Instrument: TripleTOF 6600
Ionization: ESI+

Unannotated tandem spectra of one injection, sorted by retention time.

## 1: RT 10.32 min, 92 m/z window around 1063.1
[658.319, 100]
[801.426, 85]
[791.381, 80]
[885.444, 79]
[1027.595, 77]
[920.496, 73]
[1058.548, 69]
[803.598, 65]
[1030.497, 60]
[901.391, 58]
[1034.533, 57]
[843.434, 57]
[813.436, 56]
[878.437, 55]
[615.285, 53]
[980.527, 53]
[324.155, 53]
[859.539, 52]
[822.469, 51]
[815.438, 51]
[189.086, 50]
[971.470, 50]

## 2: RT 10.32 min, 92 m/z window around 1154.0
[852.365, 100]
[975.472, 99]
[949.431, 75]
[768.519, 75]
[853.374, 71]
[839.307, 71]
[955.344, 68]
[951.673, 68]
[862.341, 65]
[857.430, 64]
[1078.422, 64]
[848.364, 64]
[1043.399, 63]
[814.440, 63]
[1030.544, 63]
[785.401, 62]
[935.419, 60]
[1020.439, 59]
[890.451, 58]
[882.526, 58]
[992.548, 58]
[973.404, 57]

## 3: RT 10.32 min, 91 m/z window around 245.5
[269.954, 100]
[271.952, 97]
[223.060, 41]
[182.958, 38]
[223.985, 36]
[246.859, 35]
[279.155, 35]
[149.020, 26]
[217.102, 24]
[230.884, 24]
[141.956, 20]
[214.913, 20]
[205.082, 19]
[281.047, 18]
[273.952, 17]
[239.085, 17]
[207.029, 15]
[236.831, 15]
[238.909, 14]
[287.886, 14]
[137.961, 12]
[258.881, 12]

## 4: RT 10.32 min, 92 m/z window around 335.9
[281.048, 100]
[297.078, 62]
[301.138, 48]
[282.045, 25]
[299.062, 21]
[298.081, 18]
[313.899, 18]
[283.045, 15]
[308.085, 12]
[272.874, 11]
[371.096, 11]
[318.886, 10]
[355.070, 10]
[277.856, 10]
[246.859, 10]
[236.829, 9]
[300.888, 8]
[360.882, 8]
[302.140, 7]
[341.895, 7]
[314.901, 7]
[258.857, 6]

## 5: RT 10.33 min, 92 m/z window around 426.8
[449.782, 100]
[441.797, 83]
[371.797, 69]
[445.793, 63]
[404.787, 49]
[413.799, 45]
[399.342, 45]
[442.799, 41]
[318.785, 41]
[443.802, 39]
[425.208, 36]
[430.885, 35]
[359.788, 34]
[432.880, 34]
[399.780, 34]
[467.792, 33]
[400.792, 33]
[463.812, 33]
[384.820, 32]
[214.915, 30]
[369.802, 30]
[453.778, 29]

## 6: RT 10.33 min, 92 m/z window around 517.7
[503.198, 100]
[445.791, 66]
[441.796, 62]
[504.203, 30]
[442.795, 25]
[449.784, 20]
[371.794, 18]
[446.792, 17]
[443.797, 15]
[447.789, 11]
[459.805, 9]
[482.821, 8]
[463.801, 8]
[486.819, 8]
[439.798, 8]
[413.805, 6]
[404.787, 6]
[372.790, 6]
[450.785, 5]
[505.205, 5]
[467.798, 5]
[444.794, 4]

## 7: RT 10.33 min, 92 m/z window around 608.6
[441.802, 100]
[456.724, 83]
[355.068, 82]
[504.668, 75]
[480.727, 72]
[442.794, 71]
[560.716, 67]
[489.713, 66]
[535.729, 65]
[559.901, 63]
[531.686, 59]
[571.551, 56]
[519.689, 53]
[555.646, 52]
[561.704, 50]
[454.709, 50]
[451.704, 50]
[479.731, 48]
[540.721, 47]
[498.672, 47]
[487.684, 47]
[520.726, 46]

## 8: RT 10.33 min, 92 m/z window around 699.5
[570.643, 100]
[618.695, 79]
[596.643, 75]
[559.644, 72]
[530.676, 71]
[593.648, 70]
[546.656, 69]
[569.639, 68]
[599.623, 68]
[554.738, 67]
[566.808, 66]
[671.628, 64]
[612.708, 61]
[601.609, 60]
[549.613, 60]
[547.652, 60]
[461.800, 53]
[594.668, 52]
[604.623, 50]
[597.649, 50]
[591.663, 50]
[686.611, 48]

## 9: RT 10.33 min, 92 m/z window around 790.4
[624.547, 100]
[714.572, 94]
[659.536, 80]
[587.090, 73]
[697.643, 73]
[581.671, 72]
[654.624, 70]
[683.637, 69]
[612.630, 68]
[597.667, 64]
[643.181, 63]
[790.525, 63]
[694.597, 63]
[1050.502, 61]
[706.547, 60]
[702.550, 60]
[667.654, 58]
[667.743, 58]
[639.661, 57]
[633.603, 57]
[771.402, 56]
[599.668, 55]

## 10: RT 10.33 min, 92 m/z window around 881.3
[646.656, 100]
[737.595, 99]
[772.474, 97]
[922.019, 88]
[749.464, 84]
[731.548, 83]
[767.598, 81]
[628.575, 80]
[695.554, 77]
[818.756, 75]
[795.508, 74]
[787.543, 74]
[758.014, 72]
[754.580, 72]
[1040.525, 70]
[700.565, 69]
[857.433, 68]
[676.472, 68]
[1107.525, 68]
[616.153, 65]
[777.376, 65]
[771.635, 65]

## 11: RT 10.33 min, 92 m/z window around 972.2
[1068.555, 100]
[767.672, 91]
[871.510, 80]
[1114.551, 79]
[1000.509, 74]
[769.488, 72]
[926.455, 72]
[843.616, 68]
[844.448, 68]
[814.570, 67]
[901.464, 67]
[983.469, 66]
[949.435, 65]
[897.517, 63]
[867.424, 62]
[864.931, 62]
[847.491, 62]
[839.479, 61]
[204.087, 60]
[1022.486, 60]
[796.633, 60]
[933.509, 58]

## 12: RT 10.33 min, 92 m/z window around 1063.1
[878.527, 100]
[866.355, 79]
[1004.508, 78]
[1128.628, 76]
[846.545, 72]
[978.447, 70]
[956.458, 70]
[847.418, 69]
[724.572, 67]
[856.403, 66]
[848.383, 59]
[399.255, 58]
[427.200, 58]
[822.558, 58]
[802.503, 57]
[761.754, 56]
[894.448, 54]
[889.591, 54]
[980.368, 53]
[1078.479, 52]
[810.628, 51]
[807.416, 51]

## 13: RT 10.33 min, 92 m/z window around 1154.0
[994.524, 100]
[764.380, 65]
[911.287, 63]
[969.462, 55]
[945.376, 51]
[1005.477, 48]
[944.348, 46]
[898.435, 45]
[1075.628, 44]
[1014.454, 43]
[1002.542, 42]
[985.491, 42]
[923.421, 41]
[876.308, 40]
[843.520, 39]
[920.476, 38]
[974.436, 36]
[952.454, 36]
[950.617, 36]
[911.486, 35]
[882.382, 35]
[961.368, 31]

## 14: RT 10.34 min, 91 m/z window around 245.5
[269.954, 100]
[271.953, 96]
[223.060, 58]
[279.155, 50]
[182.959, 38]
[149.021, 30]
[246.859, 30]
[223.985, 29]
[281.048, 28]
[205.081, 28]
[207.029, 26]
[217.103, 25]
[230.888, 22]
[273.949, 22]
[239.085, 20]
[214.914, 20]
[141.955, 17]
[238.912, 17]
[190.938, 16]
[137.961, 15]
[240.912, 12]
[236.831, 12]

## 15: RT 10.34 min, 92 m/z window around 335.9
[281.048, 100]
[297.078, 64]
[301.139, 49]
[282.048, 30]
[299.067, 23]
[283.044, 21]
[298.080, 19]
[313.902, 17]
[272.876, 12]
[308.085, 12]
[360.884, 12]
[236.831, 12]
[355.062, 11]
[277.858, 11]
[371.098, 9]
[246.860, 9]
[302.140, 9]
[341.895, 8]
[295.892, 8]
[371.317, 8]
[354.931, 8]
[279.859, 7]

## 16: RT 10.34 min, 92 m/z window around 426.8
[449.789, 100]
[441.793, 73]
[445.789, 71]
[371.788, 66]
[318.789, 50]
[413.801, 46]
[421.327, 46]
[446.795, 43]
[430.890, 42]
[408.787, 41]
[443.802, 40]
[404.793, 38]
[393.296, 37]
[399.343, 35]
[417.795, 35]
[372.800, 33]
[392.814, 33]
[368.801, 32]
[432.888, 32]
[442.790, 31]
[415.795, 30]
[445.111, 27]

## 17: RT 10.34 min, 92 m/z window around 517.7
[503.199, 100]
[441.797, 92]
[445.792, 86]
[449.785, 36]
[442.800, 33]
[443.799, 29]
[371.791, 28]
[446.792, 26]
[504.202, 26]
[459.811, 18]
[482.824, 16]
[463.801, 16]
[447.793, 16]
[439.804, 12]
[486.819, 12]
[404.792, 11]
[450.783, 9]
[413.803, 8]
[460.812, 8]
[444.805, 7]
[400.794, 6]
[369.800, 6]

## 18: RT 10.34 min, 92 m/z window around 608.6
[500.840, 100]
[355.065, 71]
[554.736, 71]
[485.729, 68]
[522.719, 59]
[441.800, 59]
[528.709, 56]
[548.675, 56]
[535.675, 55]
[517.887, 54]
[561.737, 51]
[464.710, 51]
[651.353, 46]
[547.736, 46]
[560.720, 43]
[558.725, 43]
[445.785, 43]
[446.809, 41]
[553.697, 41]
[476.717, 40]
[554.629, 39]
[489.700, 39]

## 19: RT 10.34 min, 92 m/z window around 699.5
[605.598, 100]
[618.619, 98]
[605.661, 88]
[570.667, 80]
[557.667, 76]
[597.651, 76]
[579.737, 75]
[554.737, 70]
[564.709, 68]
[545.614, 67]
[527.669, 66]
[578.582, 63]
[441.797, 63]
[564.634, 62]
[590.545, 58]
[625.646, 57]
[685.195, 56]
[856.287, 56]
[546.634, 56]
[539.643, 56]
[588.652, 55]
[581.595, 55]

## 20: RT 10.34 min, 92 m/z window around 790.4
[597.655, 100]
[690.594, 93]
[733.539, 92]
[687.232, 83]
[673.589, 83]
[664.654, 82]
[645.585, 72]
[621.626, 71]
[660.792, 70]
[658.532, 70]
[935.433, 69]
[607.563, 64]
[555.695, 64]
[630.669, 63]
[589.680, 61]
[441.798, 60]
[665.595, 59]
[600.628, 58]
[656.546, 58]
[626.523, 57]
[605.617, 56]
[704.547, 54]

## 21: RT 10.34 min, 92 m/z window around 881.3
[636.620, 100]
[811.574, 98]
[702.674, 95]
[715.628, 85]
[665.566, 82]
[791.401, 82]
[947.300, 81]
[898.395, 79]
[778.635, 77]
[957.550, 74]
[700.646, 70]
[724.553, 68]
[1017.500, 67]
[691.545, 66]
[768.564, 66]
[726.553, 64]
[719.626, 64]
[907.420, 64]
[638.689, 63]
[689.808, 62]
[806.589, 60]
[801.460, 60]

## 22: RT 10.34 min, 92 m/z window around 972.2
[739.481, 100]
[767.652, 81]
[795.576, 73]
[731.468, 70]
[808.512, 68]
[787.615, 61]
[919.466, 59]
[742.639, 59]
[881.457, 58]
[872.366, 58]
[863.549, 57]
[839.471, 56]
[825.470, 56]
[807.345, 55]
[652.594, 55]
[138.054, 54]
[763.379, 54]
[751.659, 53]
[711.629, 52]
[1025.500, 52]
[129.100, 52]
[702.528, 52]

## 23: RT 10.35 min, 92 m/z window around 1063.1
[878.352, 100]
[878.556, 96]
[810.558, 93]
[797.366, 92]
[740.493, 82]
[540.293, 81]
[836.900, 72]
[827.390, 72]
[474.201, 71]
[953.516, 69]
[919.382, 68]
[895.481, 67]
[885.422, 67]
[709.450, 67]
[793.510, 63]
[1003.504, 63]
[789.365, 63]
[770.544, 62]
[1077.254, 62]
[919.512, 61]
[524.259, 60]
[1138.408, 59]

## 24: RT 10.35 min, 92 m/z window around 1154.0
[851.521, 100]
[939.464, 98]
[887.555, 88]
[1006.409, 78]
[948.277, 68]
[921.459, 67]
[905.408, 66]
[817.416, 63]
[816.642, 63]
[990.370, 62]
[982.461, 61]
[975.422, 61]
[925.417, 60]
[920.439, 56]
[120.077, 55]
[1016.508, 55]
[838.709, 53]
[957.374, 53]
[918.625, 52]
[860.351, 50]
[929.320, 45]
[887.461, 44]

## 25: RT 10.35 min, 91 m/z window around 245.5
[269.956, 100]
[271.953, 96]
[223.060, 40]
[182.958, 38]
[246.860, 33]
[223.987, 31]
[279.158, 24]
[273.953, 23]
[230.887, 22]
[149.020, 20]
[141.956, 19]
[281.046, 19]
[214.912, 18]
[239.087, 18]
[207.030, 17]
[217.104, 16]
[205.082, 15]
[137.963, 12]
[287.884, 11]
[190.938, 11]
[208.942, 11]
[208.996, 11]

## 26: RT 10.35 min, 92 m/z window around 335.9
[281.049, 100]
[297.080, 73]
[301.137, 55]
[282.050, 30]
[299.067, 25]
[298.081, 18]
[283.046, 17]
[313.902, 16]
[308.087, 15]
[277.855, 13]
[272.876, 12]
[360.886, 11]
[300.876, 11]
[246.861, 11]
[258.863, 10]
[236.830, 9]
[279.855, 9]
[355.065, 9]
[254.866, 8]
[302.145, 8]
[295.889, 7]
[335.215, 7]

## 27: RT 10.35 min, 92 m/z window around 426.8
[449.788, 100]
[441.795, 88]
[371.792, 54]
[392.818, 45]
[453.783, 44]
[413.799, 44]
[403.820, 43]
[421.325, 42]
[399.345, 41]
[404.793, 40]
[445.787, 40]
[447.795, 40]
[367.793, 37]
[363.782, 36]
[417.798, 35]
[442.796, 35]
[372.793, 35]
[400.791, 34]
[429.086, 33]
[432.883, 33]
[430.883, 33]
[356.760, 32]

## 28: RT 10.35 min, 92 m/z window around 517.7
[441.797, 100]
[445.793, 87]
[503.198, 73]
[449.787, 37]
[442.796, 35]
[446.792, 28]
[443.796, 28]
[371.792, 27]
[504.203, 22]
[482.828, 19]
[459.805, 16]
[447.798, 15]
[463.802, 14]
[486.818, 13]
[404.787, 12]
[439.803, 12]
[444.798, 8]
[413.803, 8]
[450.787, 8]
[372.794, 7]
[460.809, 6]
[487.817, 5]

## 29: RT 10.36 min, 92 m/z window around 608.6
[355.067, 100]
[552.671, 87]
[441.804, 86]
[520.653, 80]
[478.706, 77]
[500.851, 64]
[474.710, 61]
[442.806, 59]
[481.733, 53]
[512.734, 50]
[499.736, 49]
[504.688, 47]
[502.734, 47]
[572.624, 45]
[214.913, 45]
[484.718, 44]
[565.728, 43]
[522.615, 43]
[559.685, 41]
[504.786, 41]
[371.802, 40]
[484.803, 40]

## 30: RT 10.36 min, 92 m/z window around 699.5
[611.659, 100]
[658.622, 96]
[579.655, 87]
[586.660, 80]
[565.723, 74]
[628.737, 68]
[617.654, 64]
[524.594, 64]
[602.630, 64]
[477.778, 63]
[622.661, 62]
[559.638, 61]
[554.727, 61]
[594.638, 61]
[486.713, 59]
[571.592, 59]
[620.770, 57]
[656.604, 56]
[587.608, 55]
[563.727, 54]
[562.690, 54]
[603.664, 54]
